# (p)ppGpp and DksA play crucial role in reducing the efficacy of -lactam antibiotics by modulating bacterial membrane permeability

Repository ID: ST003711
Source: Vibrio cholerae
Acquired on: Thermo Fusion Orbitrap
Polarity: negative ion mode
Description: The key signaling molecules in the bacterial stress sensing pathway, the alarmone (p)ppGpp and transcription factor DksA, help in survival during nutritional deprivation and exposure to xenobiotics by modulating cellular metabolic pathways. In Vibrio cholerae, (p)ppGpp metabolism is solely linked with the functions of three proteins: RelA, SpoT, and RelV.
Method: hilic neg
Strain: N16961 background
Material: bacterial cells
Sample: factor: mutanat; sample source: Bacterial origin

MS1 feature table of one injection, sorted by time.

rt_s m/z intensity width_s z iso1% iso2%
505 254.8848 2.8e4 255 - - -
505 354.8594 1.2e4 317 - - -
505 114.0559 6.2e3 120 - - -
505 606.7753 6.1e3 39 - - -
505 191.1077 6.1e3 142 - - -
506 194.9466 1.6e4 228 - - -
506 144.0664 4.7e3 42 - - -
508 101.0242 4.1e4 27 - - -
508 434.2663 2.7e4 182 - - -
508 88.0402 2.0e4 424 - - -
508 256.8821 1.2e4 278 - - -
508 436.8623 8.0e3 67 - - -
510 212.8741 9.8e3 138 - - -
510 572.7773 6.3e3 19 - - -
510 129.0192 5.0e3 89 - - -
510 157.0516 4.8e3 53 - - -
510 592.8633 4.7e3 62 - - -
512 243.0754 1.9e4 12 - - -
512 178.8404 1.1e4 202 - - -
512 246.8716 7.3e3 191 - - -
512 230.0758 5.1e3 7 - - -
513 89.0242 5.2e4 23 - - -
513 171.1026 3.1e4 142 - - -
513 165.0192 2.6e4 710 1 11 -
513 227.1014 1.5e4 12 - - -
513 203.0568 1.1e4 11 - - -
513 219.0309 9.5e3 14 - - -
513 134.9444 5.1e3 67 - - -
513 220.7929 4.7e3 44 - - -
517 131.0824 4.6e4 12 - - -
517 255.1076 2.3e4 14 - - -
517 249.0343 6.7e3 9 - - -
517 390.8358 5.8e3 46 - - -
517 130.0508 5.6e3 225 - - -
517 225.1861 5.3e3 89 - - -
519 271.0816 2.2e4 14 - - -
519 247.0371 1.2e4 14 - - -
519 231.0632 1.1e4 12 - - -
519 369.0588 4.9e3 9 - - -
519 353.0848 4.7e3 11 - - -
